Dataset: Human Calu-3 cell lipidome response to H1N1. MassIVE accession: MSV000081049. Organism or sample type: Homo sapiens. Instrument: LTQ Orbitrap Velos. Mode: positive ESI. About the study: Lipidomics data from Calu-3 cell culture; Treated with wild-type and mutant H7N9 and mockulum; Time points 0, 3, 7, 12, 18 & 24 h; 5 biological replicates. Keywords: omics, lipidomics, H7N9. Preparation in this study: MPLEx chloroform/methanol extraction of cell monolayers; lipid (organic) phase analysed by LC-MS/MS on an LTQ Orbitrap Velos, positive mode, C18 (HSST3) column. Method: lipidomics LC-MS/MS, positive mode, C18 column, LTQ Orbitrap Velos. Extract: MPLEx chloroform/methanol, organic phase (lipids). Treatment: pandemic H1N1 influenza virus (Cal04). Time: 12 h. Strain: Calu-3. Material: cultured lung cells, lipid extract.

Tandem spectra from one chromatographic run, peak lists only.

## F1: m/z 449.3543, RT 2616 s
minor [<10%]: m/z 149.0383 307.1382 427.9469 431.4436 432.4472
major [>10%]: m/z 99.0816 141.0677 142.1692 143.1297 289.1176 290.1356 291.1146 308.2102 309.1924

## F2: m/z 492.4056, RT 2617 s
major [>10%]: m/z 135.1475 211.2501 264.2339 447.2834 450.5173 451.9020 473.5645 474.5305

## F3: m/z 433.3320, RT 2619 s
minor [<10%]: m/z 208.8737 223.1215 247.1737 275.3085 289.1481 293.9089 313.2393 359.1909 392.1959 415.4789
major [>10%]: m/z 210.9110 319.0518 320.8780 322.8411

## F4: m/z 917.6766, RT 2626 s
minor [<10%]: m/z 503.4332 657.5106 854.5477 857.6345 873.5880 885.4878
major [>10%]: m/z 286.9355 469.3877 470.3713 471.3939 819.6091 843.5891 899.4642 900.6454

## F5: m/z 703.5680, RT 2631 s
minor [<10%]: m/z 186.0326 321.3900 522.3865 573.3840 600.5056 631.4876 645.3706 646.3129
major [>10%]: m/z 184.1219 185.1484 226.2112 535.3606 683.8392 685.8170

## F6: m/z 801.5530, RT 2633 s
minor [<10%]: m/z 218.1071 621.4330 759.5358
major [>10%]: m/z 184.0110 219.1494 461.3301 462.4128 463.2020 512.5353 713.7792 741.4845 783.4229 784.2413 801.5566

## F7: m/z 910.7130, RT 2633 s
minor [<10%]: m/z 99.8878 236.9146 265.0077 265.2509 317.7505 318.8230 610.7110 627.5358 650.5159 896.3615
major [>10%]: m/z 184.0734 283.0187 284.0227 628.5385

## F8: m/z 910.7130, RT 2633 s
minor [<10%]: m/z 284.0060 627.6686 629.5652 649.1033 651.6388 667.5297 668.6162 823.5502 892.5818 893.7267
major [>10%]: m/z 282.9236 628.5767 649.7719 650.5256

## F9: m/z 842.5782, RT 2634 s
minor [<10%]: m/z 189.1174 205.7769 424.6985 513.7511 556.0815 749.0670
major [>10%]: m/z 184.0730 262.2527 264.2686

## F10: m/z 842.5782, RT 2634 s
major [>10%]: m/z 183.9330 262.2225 264.2448 500.5630 502.5308 512.2076 518.5612 657.7274 659.3703 674.1968 744.4757 768.4564 824.5835 825.5031

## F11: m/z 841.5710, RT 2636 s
minor [<10%]: m/z 463.3683 503.3897 769.5935 771.5321 805.9023 822.0179 825.3674
major [>10%]: m/z 485.3326 577.1708 656.7443 722.3395 767.5828 823.4392 824.4207

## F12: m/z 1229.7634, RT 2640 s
minor [<10%]: m/z 706.0271 738.4214 856.0616 890.8427 1067.8270 1131.0891
major [>10%]: m/z 585.1178 587.0121 863.6316 973.8038 1169.7966 1189.6918 1202.7476 1211.9207

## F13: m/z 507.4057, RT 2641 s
major [>10%]: m/z 247.1726 279.3450 297.1993 313.2696 393.3761 416.3422 451.2624 464.2144 465.4248 471.2663 479.3653 488.8577 489.8553 503.9335

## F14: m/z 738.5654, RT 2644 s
minor [<10%]: m/z 529.5120
major [>10%]: m/z 155.0222 184.0030 210.9713 247.2560 265.1843 285.1983 303.2113 321.2456 401.1835 419.2319 457.2384 475.3130 603.5606

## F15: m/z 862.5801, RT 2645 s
minor [<10%]: m/z 505.2557 523.2396 576.1683 580.3295 663.4164 682.9325 763.8932
major [>10%]: m/z 237.9545 520.6057 558.3417 606.3426 761.4763 844.7162 862.5752

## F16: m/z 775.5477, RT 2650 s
minor [<10%]: m/z 381.3835 425.1326 429.4427 591.6384 593.3068 677.7070 691.5925 703.7612 716.7261
major [>10%]: m/z 183.9645 185.1073 339.3791 715.6647 757.6769

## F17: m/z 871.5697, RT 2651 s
minor [<10%]: m/z 97.1017 106.8843 120.9671 185.0760 261.0367 265.0110 269.2250 313.2531 343.2605 515.1660
major [>10%]: m/z 184.0732 283.0190 589.5198 611.5432

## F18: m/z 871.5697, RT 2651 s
minor [<10%]: m/z 487.3309 515.2736 559.2109 585.4926 588.5081 590.6573 610.5555 709.4877
major [>10%]: m/z 282.9792 505.2418 589.5231 611.5682 629.5708 853.6721

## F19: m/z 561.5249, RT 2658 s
major [>10%]: m/z 125.1047 141.0920 169.0945 183.1672 225.0867 229.0489 263.2395 281.2091 307.3681 319.3548 321.4009 415.2854 499.6778 543.4818

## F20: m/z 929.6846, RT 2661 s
major [>10%]: m/z 287.1286 469.4079 483.4274 521.6262 626.8511 665.5774 687.5330 844.6875 849.5961 870.7112 875.4294 893.6285 911.5619 912.7233

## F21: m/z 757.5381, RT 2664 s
minor [<10%]: m/z 149.0447 186.0780 221.0840 265.2519 281.0499 299.0618 355.0738 359.0315 415.0358 699.2609
major [>10%]: m/z 155.0101 184.0730 185.0768 339.2894

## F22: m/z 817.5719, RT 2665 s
major [>10%]: m/z 461.3103 505.4173 535.3544 634.3730 677.4042 685.3175 700.0171 719.5680 743.5638 757.5016 758.4863 774.4558 793.4519 799.9004

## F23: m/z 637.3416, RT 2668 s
minor [<10%]: m/z 281.0815 311.1406 315.1231 319.0828 337.2349 353.1843 371.1648 385.1950 417.1404 581.3542
major [>10%]: m/z 367.1974 375.0958 431.1735 637.3449

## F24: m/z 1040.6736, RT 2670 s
major [>10%]: m/z 506.6766 600.9312 609.0217 704.3920 831.7659 878.6686 948.0471 959.4397 969.6920 976.8866 992.8813 996.8370 1000.8591 1024.9462

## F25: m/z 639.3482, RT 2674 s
minor [<10%]: m/z 283.2444 312.2274 367.2342 368.2361 419.3036 583.3987
major [>10%]: m/z 353.2889 369.2850 375.1216 376.0977 377.1739 431.1841 432.1597 433.2403

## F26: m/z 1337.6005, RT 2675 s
minor [<10%]: m/z 679.5813 723.4425 972.5762 973.2188 1175.6614 1223.5502 1254.2908 1272.8358 1318.8672
major [>10%]: m/z 700.4608 701.4551 1252.8921 1267.4928 1320.3927

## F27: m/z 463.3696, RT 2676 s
major [>10%]: m/z 85.0973 99.1004 141.1493 142.0750 290.1460 291.2271 304.2435 305.2059 308.2079 309.1489 322.2307 323.1638 445.4240 446.2892

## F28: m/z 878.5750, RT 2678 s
minor [<10%]: m/z 483.1549 799.6874
major [>10%]: m/z 184.1850 553.5198 554.5714 594.3547 699.3785 727.6094 803.7194 819.7421 822.0853 860.5999 869.7734 878.5725

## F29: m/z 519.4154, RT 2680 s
major [>10%]: m/z 127.0649 159.1756 261.9341 341.2545 397.1758 412.4600 431.3864 459.3762 461.4776 476.4912 501.4089 502.3045 503.2693 510.7343

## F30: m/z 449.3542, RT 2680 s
minor [<10%]: m/z 114.9331 150.1280 181.1331 195.9389 237.8272 316.2422 326.8169 352.2990 408.0397 418.8517
major [>10%]: m/z 149.0232 150.0266 151.0275 449.3578

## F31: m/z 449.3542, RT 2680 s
minor [<10%]: m/z 100.0956 143.1431 148.9798 149.9988 243.0935
major [>10%]: m/z 99.1140 141.0467 142.1124 289.0262 290.1380 291.1189 308.1423 309.1661 431.3993

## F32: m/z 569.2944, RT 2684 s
minor [<10%]: m/z 345.0442
major [>10%]: m/z 401.1067 457.1689 513.2319

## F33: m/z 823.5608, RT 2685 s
minor [<10%]: m/z 124.0369 223.0174 305.9806 339.2885 365.3041 386.1690 387.1734 459.2494 605.3367 624.5028
major [>10%]: m/z 120.9662 184.0733 222.0136 602.5223

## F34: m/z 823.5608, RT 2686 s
major [>10%]: m/z 221.9852 305.9554 386.2587 387.2328 485.4995 604.5684 605.4016 624.7207 638.4537 640.5840 725.4060 791.3768 805.4135 808.6141

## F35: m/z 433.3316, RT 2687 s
minor [<10%]: m/z 136.9989 149.0234 212.9461 320.9182 322.9156
major [>10%]: m/z 98.9843 208.9530 210.9500

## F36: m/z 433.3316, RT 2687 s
minor [<10%]: m/z 209.1055 210.9487 307.2241 322.1107 345.2054 387.3503 416.3748
major [>10%]: m/z 275.1742 289.1896 319.0398 320.8984 322.9079 323.9432 415.3007

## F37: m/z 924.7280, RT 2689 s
minor [<10%]: m/z 707.5742
major [>10%]: m/z 371.1493 481.2593 595.2361 663.4767 664.5120 665.6307 668.1478 682.5093 683.5095 706.5116 762.5281 906.6887 907.5956

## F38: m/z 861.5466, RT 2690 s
minor [<10%]: m/z 515.3726 599.5438
major [>10%]: m/z 283.0184 284.1530 284.9705 505.1876 577.4314 579.6631 600.4412 601.5542 619.4723 699.2251 784.9399 843.4673

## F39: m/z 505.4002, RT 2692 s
major [>10%]: m/z 179.1669 271.1966 279.2204 281.1382 420.2088 423.4805 432.4525 447.1689 461.4417 487.3832 488.5495 489.7912 496.3380 497.1345

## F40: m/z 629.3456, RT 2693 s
major [>10%]: m/z 164.1401 203.2335 313.2198 314.3215 315.2966 321.2537 340.2473 341.1924 345.2926 347.3335 372.2670 469.8349 555.6770 570.1433

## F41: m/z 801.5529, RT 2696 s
major [>10%]: m/z 184.1051 219.1431 260.1997 365.2658 460.2635 517.5098 537.3018 684.9513 703.7175 742.5599 744.0166 745.6224 783.5101 784.5516

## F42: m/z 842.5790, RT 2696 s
major [>10%]: m/z 184.0454 262.2372 305.1952 406.2809 480.4144 500.3680 620.5808 635.4736 659.4434 692.3887 757.4491 768.5586 783.5574 824.7365

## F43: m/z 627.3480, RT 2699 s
major [>10%]: m/z 145.0713 173.0875 201.1040 203.2069 239.2422 241.2039 289.2604 297.2373 313.1998 339.3052 345.2697 353.2853 371.3430 553.6342

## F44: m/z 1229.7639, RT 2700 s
major [>10%]: m/z 367.1323 635.1202 726.6392 803.1946 848.6451 871.5042 947.2410 1048.4359 1121.4948 1144.5784 1211.2284 1211.8362 1212.5289 1229.7518

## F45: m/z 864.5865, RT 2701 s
major [>10%]: m/z 418.2202 464.4070 472.3678 496.2932 522.5339 681.7446 702.3763 760.7882 763.5293 779.3129 805.7404 806.7731 846.4025 847.3870

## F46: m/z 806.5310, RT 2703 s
minor [<10%]: m/z 533.5634 625.7298 687.6250 708.4949 764.6556 789.6184
major [>10%]: m/z 184.0833 241.1692 370.2056 588.4536 607.5771 705.5636 747.7037 788.7368

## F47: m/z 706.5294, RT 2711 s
minor [<10%]: m/z 125.0000
major [>10%]: m/z 184.0732 185.0768 186.0775

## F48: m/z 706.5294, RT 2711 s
minor [<10%]: m/z 448.2988 452.3044 470.4787 482.4594 496.3241 648.5142 688.5610
major [>10%]: m/z 183.9566 184.9587 186.0111

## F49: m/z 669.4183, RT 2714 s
major [>10%]: m/z 181.9620 456.3327 465.5242 545.5096 550.5332 579.2068 609.7883 611.4609 612.5500 613.4677 614.3315 651.4868 660.8192 667.2276

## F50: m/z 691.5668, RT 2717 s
minor [<10%]: m/z 124.9998
major [>10%]: m/z 184.0732 185.0768 186.0776

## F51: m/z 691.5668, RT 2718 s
minor [<10%]: m/z 166.0394 674.7650
major [>10%]: m/z 184.0354 185.0443 186.0276 673.6389

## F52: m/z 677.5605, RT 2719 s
major [>10%]: m/z 183.9190 203.1234 389.4033 433.2760 487.9136 505.1755 617.4255 641.3936 644.8944 659.6141 672.2582

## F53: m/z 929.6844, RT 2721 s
minor [<10%]: m/z 284.9686 484.0554 720.3621 805.4698 844.7008 855.9224 891.1254 893.6451 900.7565
major [>10%]: m/z 469.4133 483.3732 869.7256 911.6003 912.6359

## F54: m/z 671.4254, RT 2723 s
minor [<10%]: m/z 356.2988 527.4511 616.4393 660.1231
major [>10%]: m/z 183.9747 488.7345 524.4584 551.3757 573.5980 612.3455 613.3469 615.4685 653.4263 654.4964

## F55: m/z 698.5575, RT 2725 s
minor [<10%]: m/z 95.0011 190.9135 191.1427 225.0420 250.2491 409.3234 637.1271
major [>10%]: m/z 184.0729 262.2526 264.2671 280.2636 443.1757 499.2389 555.2973

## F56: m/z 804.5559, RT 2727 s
minor [<10%]: m/z 522.4818 549.2397 621.8512 694.4552 706.5569 720.2855 760.8401 771.2317 774.6915 785.9015 786.9351
major [>10%]: m/z 184.0165 745.0492 745.7811

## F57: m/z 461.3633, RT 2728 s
minor [<10%]: m/z 83.1029 149.0352 166.9974 287.9136 301.8476
major [>10%]: m/z 85.0592 99.0927 141.0588 155.0827 289.0907 303.1187 307.1501 321.1612

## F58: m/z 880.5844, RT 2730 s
minor [<10%]: m/z 184.0679 325.2531 463.3448 591.4119 599.2836 617.6006 700.6355 718.4865 862.5540 863.6228
major [>10%]: m/z 286.9001 556.5549 625.4764 821.7858

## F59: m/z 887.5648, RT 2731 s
minor [<10%]: m/z 146.1790 223.9420 265.0074 391.3210 406.9939 587.6581 887.5652
major [>10%]: m/z 184.0731 185.0764 283.0186 284.0219 285.0229 605.5444 627.5270

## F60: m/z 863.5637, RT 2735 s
major [>10%]: m/z 283.0723 285.0205 388.2571 488.8551 525.2358 550.4666 579.5479 580.5442 581.4821 601.0450 650.4033 701.2451 762.5870 845.5896

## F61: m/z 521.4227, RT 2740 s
minor [<10%]: m/z 121.0611 139.1185 233.1169 247.2682 257.2222 447.4542 473.4290 478.3655
major [>10%]: m/z 137.1835 183.1209 185.1049 293.1206 503.5313 506.1479

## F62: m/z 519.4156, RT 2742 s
major [>10%]: m/z 167.1334 251.1768 263.2811 384.3053 392.2225 430.4181 459.3156 461.4037 473.4178 475.7005 501.5684 504.1414 510.3866 511.0544

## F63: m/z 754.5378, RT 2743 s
minor [<10%]: m/z 222.0224 502.4841 537.1592 548.5399 570.4668 571.3422 601.8438 677.4287 710.7970 735.8492 736.5575
major [>10%]: m/z 184.0054 694.4698 695.5651

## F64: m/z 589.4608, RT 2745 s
minor [<10%]: m/z 121.0918 237.1701 247.2885 515.5723 529.4083 570.4696
major [>10%]: m/z 251.2544 265.3192 313.3164 327.3195 339.3668 531.3902 533.4963 571.4129

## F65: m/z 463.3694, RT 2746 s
major [>10%]: m/z 99.1275 141.1021 155.0787 156.1956 289.1163 290.1459 291.1426 295.1793 303.0866 304.2213 305.1275 333.0652 351.2529 445.3703

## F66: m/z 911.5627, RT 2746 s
minor [<10%]: m/z 109.1014
major [>10%]: m/z 184.0733 269.2274 283.0186 284.0223 285.0235 293.2272 311.2372 341.3057 367.2633 385.2719 651.5321 657.3493 911.5598

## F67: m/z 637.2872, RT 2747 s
minor [<10%]: m/z 197.0031 337.0285 369.1650 393.0620 393.0899 431.1743
major [>10%]: m/z 99.0265 147.1169 184.0732 260.9745 449.1312 525.1799 581.2418 637.2869

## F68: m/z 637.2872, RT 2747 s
minor [<10%]: m/z 184.0867 257.0251 261.0903 311.0186 375.1703 526.2757
major [>10%]: m/z 369.1594 370.1389 431.2061 449.1441 450.1662 525.2347 581.2588 582.2957

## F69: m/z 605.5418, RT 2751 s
major [>10%]: m/z 149.1128 151.1380 165.1678 247.2033 248.2443 265.2226 266.2943 267.2138 321.2451 322.3456 323.3604 513.5286 530.6022 531.6000

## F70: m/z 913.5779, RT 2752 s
minor [<10%]: m/z 121.1015 185.0750 285.0252 369.2708
major [>10%]: m/z 184.0730 312.2385 315.2660 339.2876 341.3052 342.3087 368.2664 371.2943 653.5486 913.5820

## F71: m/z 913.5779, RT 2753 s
minor [<10%]: m/z 269.2574 297.2253 367.2909 371.2916 651.5765 657.3559 658.4476 659.5610 671.7511 815.6439 875.5548 895.6052
major [>10%]: m/z 652.6088 653.6791

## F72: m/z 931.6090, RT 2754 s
minor [<10%]: m/z 483.4930 485.3935 633.5983 689.4808
major [>10%]: m/z 286.9412 469.4376 470.4547 471.4192 484.4865 649.5309 873.6415 895.7590 913.5529 914.6200

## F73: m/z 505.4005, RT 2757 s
major [>10%]: m/z 207.0126 211.1066 282.0021 349.1719 405.2798 412.1122 419.2961 422.1770 423.9437 445.2064 447.2731 461.2144 487.4857 488.4611

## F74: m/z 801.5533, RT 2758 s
minor [<10%]: m/z 510.5163
major [>10%]: m/z 184.0792 185.0694 219.1964 370.2939 478.2475 523.1051 675.5798 703.5636 728.0261 745.3265 763.3284 783.6530 784.5189

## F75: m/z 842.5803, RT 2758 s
major [>10%]: m/z 184.1087 293.1934 473.3770 547.5129 657.7076 659.3251 741.5349 748.1896 783.2770 798.2764 823.2050 824.7568 836.3606 842.5750

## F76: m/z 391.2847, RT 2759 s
major [>10%]: m/z 108.9810 113.1155 133.1330 195.1474 204.0316 221.1951 265.2675 279.1506 301.7070 329.7387 349.3581 373.3446 374.3621

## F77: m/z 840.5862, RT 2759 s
major [>10%]: m/z 184.0243 258.1414 353.7827 577.4586 584.5636 642.6469 656.0885 658.8219 665.7939 740.4479 787.7837 800.5323 823.6504 829.3337

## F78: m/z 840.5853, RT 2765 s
major [>10%]: m/z 184.0102 257.9815 281.2838 287.2870 481.4824 483.4592 528.1329 583.7543 725.3010 764.5386 796.4043 821.2479 823.0719 823.6968

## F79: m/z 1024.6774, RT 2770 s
minor [<10%]: m/z 264.3011 502.4759 522.8945 538.6181 682.8123 844.7225 980.9489 988.3579 1007.6265
major [>10%]: m/z 520.5233 862.7166 1006.7094

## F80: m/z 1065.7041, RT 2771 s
major [>10%]: m/z 373.2710 393.8557 500.3828 603.6177 858.9222 874.6079 970.0642 1005.6727 1019.8499 1030.2704 1033.9058 1036.4990 1047.8438 1048.9973

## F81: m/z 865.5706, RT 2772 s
minor [<10%]: m/z 540.6801 545.6952 603.9996 683.5287 848.7863
major [>10%]: m/z 488.7380 583.5566 605.6558 609.3849 677.2971 771.5262 788.5942 808.2749 847.6975

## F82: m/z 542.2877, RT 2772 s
minor [<10%]: m/z 256.2182 260.2313 315.2006 374.1273 396.2758 424.2307 482.3731
major [>10%]: m/z 269.1452 287.1978 316.2875 414.0595 441.2838 524.3615 525.8373

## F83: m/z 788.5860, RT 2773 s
major [>10%]: m/z 184.0699 369.4168 505.2845 506.1521 511.7495 520.4636 522.5344 706.6682 728.5533 731.6279 732.7024 744.5864 759.8811 771.3157

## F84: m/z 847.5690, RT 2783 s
minor [<10%]: m/z 283.0868 303.8973 559.6470 565.5269 611.8318 749.5509
major [>10%]: m/z 184.0730 264.2690 265.2719 266.2752 283.0197 351.1546 647.4284 648.4304

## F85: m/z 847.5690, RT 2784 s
major [>10%]: m/z 266.2567 491.5710 502.5224 503.6075 504.6876 505.6770 521.6319 522.7578 523.5963 587.3279 683.6194 749.5570 761.5453 829.7332

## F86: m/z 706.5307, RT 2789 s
minor [<10%]: m/z 186.0004 451.3518 469.3293 482.4323 483.3917 505.4799 519.5375 580.2921 609.2887 627.5249 688.6340
major [>10%]: m/z 184.0430 185.0604 706.5287

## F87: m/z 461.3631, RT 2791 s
minor [<10%]: m/z 83.0604 113.1209 148.9922 452.3248
major [>10%]: m/z 85.1215 99.1221 141.0947 155.1271 289.0887 303.1078 307.1799 321.1930

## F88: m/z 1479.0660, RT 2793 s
major [>10%]: m/z 569.6198 704.5680 730.8798 745.5339 747.7707 762.6642 788.6779 875.7766 895.1384 1021.8597 1141.1016 1317.1073 1440.9020 1461.1317

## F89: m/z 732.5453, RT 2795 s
minor [<10%]: m/z 714.5365
major [>10%]: m/z 183.9564 185.0081 186.0522

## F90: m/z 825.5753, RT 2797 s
minor [<10%]: m/z 256.2339 806.4998
major [>10%]: m/z 318.9402 378.6734 512.6636 524.2286 727.7675 802.6204 807.7667 808.6058 809.4742 814.9830

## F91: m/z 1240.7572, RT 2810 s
major [>10%]: m/z 612.9459 649.5678 666.4592 711.8615 791.5992 892.6406 949.5371 1047.0024 1063.7878 1183.0450 1195.1447 1208.7544 1223.1238 1224.1074
